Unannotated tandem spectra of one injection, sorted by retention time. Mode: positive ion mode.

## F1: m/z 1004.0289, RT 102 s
strong (>30%): 943.9857
medium (5-30%): 85.0836 946.0031 944.9851 325.2020 294.0296 133.0398 237.1209 506.9417 548.5041 722.3423 872.0351 327.1238 662.1942 883.6415 703.1825 705.1646
weak (<5%): 802.1628

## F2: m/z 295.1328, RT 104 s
strong (>30%): 136.0768 166.0813 137.0786 177.0908 279.1322 163.1523 190.9944 147.1116 223.2166 237.2175 293.1172
medium (5-30%): 165.1601 140.0672 95.0846 131.0491 183.1721 253.1323 280.0349 232.0952 235.0924 254.1507 121.0954 265.1198 120.0781 234.0745

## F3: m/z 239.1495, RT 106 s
strong (>30%): 239.1509
medium (5-30%): 179.1165 177.1056 89.0563 145.1086 151.1443 203.1399 124.1197 180.0271 133.0863 173.1299 180.1220

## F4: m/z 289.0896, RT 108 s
strong (>30%): 289.0884
medium (5-30%): 202.0671 231.0723 227.1367 108.0746 139.0260 287.2310 86.0961 113.0663 125.0371 270.2328
weak (<5%): 107.0683

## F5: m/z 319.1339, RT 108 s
strong (>30%): 319.1356
medium (5-30%): 301.0915 161.0209 172.0027 137.1309 317.1566 285.2243 281.1010 230.1223 303.1417 303.2922 233.1100 205.0977 214.1065 230.0029 285.8937 299.1438
weak (<5%): 312.6876

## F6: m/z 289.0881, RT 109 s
strong (>30%): 289.0875
medium (5-30%): 200.1314 144.1043 185.1037 139.0409 177.1701 231.0809 244.1841 255.0388 261.1530 244.1200
weak (<5%): 287.1028 123.0457

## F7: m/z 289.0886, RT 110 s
strong (>30%): 289.0908
medium (5-30%): 287.1557 199.9657 147.0807 287.2314 186.0995 99.1174 287.0816 148.0574 271.2241

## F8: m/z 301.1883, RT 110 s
strong (>30%): 283.1723
medium (5-30%): 169.0745 249.1622 183.1179 207.0977 253.2065 171.1135 255.1043 284.1855 239.2265 276.2529 240.2441 116.0727 299.1397 261.0180 204.1317 240.9876 226.8530 93.0473

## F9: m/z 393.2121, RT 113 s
strong (>30%): 393.2090
medium (5-30%): 149.0247 167.0370 285.1645 347.1865 190.1046 263.1760 391.2117 319.1031 212.0891 267.1599 205.0952 266.1498 358.9100 329.1999 159.0848 229.1118 389.2451

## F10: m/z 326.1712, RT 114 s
strong (>30%): 263.1517 123.1186 280.1611 302.0490 133.0870 166.0885 101.0559 303.9315 284.1823 290.1841 266.2697 292.2089 279.1310 307.1313 270.9841 174.9849 233.1284 269.9553 307.2674
medium (5-30%): 270.0221 268.0033

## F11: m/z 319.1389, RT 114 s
strong (>30%): 319.1348
medium (5-30%): 262.1353 296.0435 317.1218 317.0509 216.1137 217.1550 261.1333 211.2059 267.1422 148.0588
weak (<5%): 317.1880 285.1246 306.1100 260.1094 208.1075

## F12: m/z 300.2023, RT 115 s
strong (>30%): 283.1774 257.2467
medium (5-30%): 196.1090 300.2048 282.1336 136.0793 89.0610 237.0728 241.1314 273.0659 135.1225 258.9764 199.0865 284.1820 240.2402

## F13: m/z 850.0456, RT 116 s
strong (>30%): 808.0037 850.0494
medium (5-30%): 675.9787 809.0099 339.9432 543.9623 523.9542 245.9396 300.9364 566.9570
weak (<5%): 580.5854 319.9431 297.9328 429.9515 809.9941

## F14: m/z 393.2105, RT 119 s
strong (>30%): 393.2078
medium (5-30%): 332.1583 279.2069 327.2122 305.1357 293.1934 91.0518 173.0905 190.1042
weak (<5%): 183.1444 231.1085 347.1960 102.0558 129.1025 143.1133 235.0916 249.1185 149.0187 303.1964 165.0310 324.1483 391.2514 175.1087 262.1592 275.0301 203.1039 289.0592 275.1179 370.2083 347.1141 374.6849 348.1813 226.2720

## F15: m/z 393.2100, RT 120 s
strong (>30%): 393.2091
medium (5-30%): 149.0236
weak (<5%): 223.0982 231.1027 327.1738 285.1595 391.1612 205.0860 229.0694 248.1504 335.2178 360.1573 330.1732 190.1092 277.1028 188.0621 335.1864 331.1759 219.1369 206.1008 182.0781 247.1467 282.9655 333.0156 377.3208 279.1339 326.1500 378.1728 326.2169 349.1854 369.2108 120.0631 124.0819 311.1354 305.1563 349.1329

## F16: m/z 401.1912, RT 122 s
strong (>30%): 212.0898 183.0992 327.1934
medium (5-30%): 381.2173 251.1616 349.1171 182.1594 383.1309 166.0701 243.1365 260.1953 199.1508 399.6535 172.0665 238.1345 187.1282 344.0971 303.1861 342.2032 177.1102 340.1607 295.1983 129.1060 360.1743 399.2172 339.2040 356.1186 220.1114 189.1259 385.2017

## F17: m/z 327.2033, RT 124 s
strong (>30%): 327.2058 280.1740
medium (5-30%): 133.0867 185.1574 177.1131 221.1373 116.0744 95.0468 187.0618 236.1488 185.1041 252.1481 311.2514 239.1570 325.1211 91.0495 129.1000 89.0565 283.1737 123.0801 231.1734 281.1423 299.1900 247.1889 265.1679 95.0214 213.1546 254.1001 294.1257 291.8143 311.1318 293.0804 313.0220
weak (<5%): 291.9296 175.1392 155.0765

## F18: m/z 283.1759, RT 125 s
strong (>30%): 283.1748 133.0854
medium (5-30%): 177.1107 89.0612 135.1112 86.0979 115.0810 237.2161 131.0690
weak (<5%): 240.1165 239.1490 243.2335 97.1017 281.2501 235.0862 225.2281 242.2151 243.1260 156.0741 267.1832 245.2317 211.1200 225.0889 199.1725 242.7514

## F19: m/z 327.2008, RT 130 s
strong (>30%): 265.1232 133.0832 177.1149 89.0614 90.0627 285.2848 267.1219 311.1309 280.1713 307.1697 186.1238 170.1188 126.1039 168.0247 215.1303
medium (5-30%): 99.0461 251.1271 240.0365 284.1886 202.1881 283.1760 184.1408 214.0058 285.1727 325.2685 214.0926 219.2121 308.1767 176.8911 240.1507 191.0874 268.0742 213.1535 211.1392 103.9366 120.0749

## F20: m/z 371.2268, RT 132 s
strong (>30%): 371.2233 324.1869 133.0874
medium (5-30%): 106.0439 369.1524 177.1100 335.1060 89.0638 234.0780 221.1397 143.1241 224.0895 273.1425 266.1675 307.1626 298.1913 340.2094 265.1602 278.1971 249.1600 270.1772 303.1443 184.0203 221.0580 170.0735 189.0979 325.1921 354.1567 311.1866 313.1925
weak (<5%): 323.1505 327.2321 240.7625

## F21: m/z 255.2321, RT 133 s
strong (>30%): 255.2284 93.0748 237.2183 101.0988 150.1292 157.1196 137.0648 219.2139 181.1606 111.0806 219.1847 185.1550
medium (5-30%): 213.9216 196.1013 164.1479 220.2082

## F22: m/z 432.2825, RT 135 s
strong (>30%): 415.2508 302.1360 432.2845
medium (5-30%): 133.0855 284.1307 416.2571 168.0475 228.0970 343.1626 170.0626 239.0827 135.0968 143.1200 177.1146 414.1971 221.1319 414.1288 254.1908 211.1431 288.2041 203.0839 243.1289 186.1275 230.1194 238.1717 185.1588 220.1493 429.1799 186.0680 89.0559 328.1609 372.2550 283.1490 203.0664 245.1866 338.2375

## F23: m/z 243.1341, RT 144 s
strong (>30%): 243.1370 197.1265 132.1019 225.1440
medium (5-30%): 201.1826 147.1133 195.1898 139.1111 160.0370 137.1341 85.0622 99.0420 163.0276 181.0914 198.1346 86.0980 130.0509 176.0312 129.0679 241.2208 224.2086 225.1083 149.1358

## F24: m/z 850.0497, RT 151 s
strong (>30%): 807.9976 850.0485
medium (5-30%): 675.9875 808.9918 227.9334 523.9508 388.9868
weak (<5%): 574.0488 451.9485 432.9423 429.2878 655.9852

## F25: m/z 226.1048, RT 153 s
strong (>30%): 226.1053
medium (5-30%): 209.1861 205.0925 159.9724 207.0584 183.1370 131.0860 153.0881 166.1331 209.1474 203.9975 139.1074 167.1101 113.0219 209.0358
weak (<5%): 107.0847

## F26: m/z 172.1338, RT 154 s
strong (>30%): 172.1352 154.1245
medium (5-30%): 109.1015

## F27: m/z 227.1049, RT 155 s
strong (>30%): 227.1078 171.0325 201.1173 153.0959 135.0826 204.0338 95.0868 113.0199 193.0434 181.9499 189.1098 114.0228 149.0622 127.0811 209.1855 213.1116 173.1321 177.0531
medium (5-30%): 180.1478

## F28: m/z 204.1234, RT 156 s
strong (>30%): 158.1194 204.1248
medium (5-30%): 186.1151 132.1016 159.1214

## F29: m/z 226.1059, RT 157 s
strong (>30%): 226.1072
medium (5-30%): 95.0888 125.0999 81.0697 113.0201 168.0793 209.1529 209.1162 215.0614 209.1862 165.1302 155.1128 110.0711
weak (<5%): 208.2235 191.1849 185.0490 207.1327 139.1156 129.1117

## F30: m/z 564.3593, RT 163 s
strong (>30%): 564.3635 547.3283
medium (5-30%): 133.0888 548.3362 177.1132 503.3071 89.0614 165.0801 519.2898 235.1392
weak (<5%): 223.1684 291.1300 239.1475 103.0423 217.1400 290.2021 191.1002 271.1212 467.2210 181.0992 246.1229 264.9893 368.1961 249.1233 258.1357 87.0426 212.0754 263.1297 235.1173 147.0670 288.1806 279.1419 213.0906 297.1569 317.2131 189.1020

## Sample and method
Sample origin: Homo sapiens
MS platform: maXis
Preparation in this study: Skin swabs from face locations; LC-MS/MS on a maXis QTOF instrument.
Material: facial skin swab
Time: day 14, 0 hours after use
Treatment: Colgate facial cleanser
Dataset: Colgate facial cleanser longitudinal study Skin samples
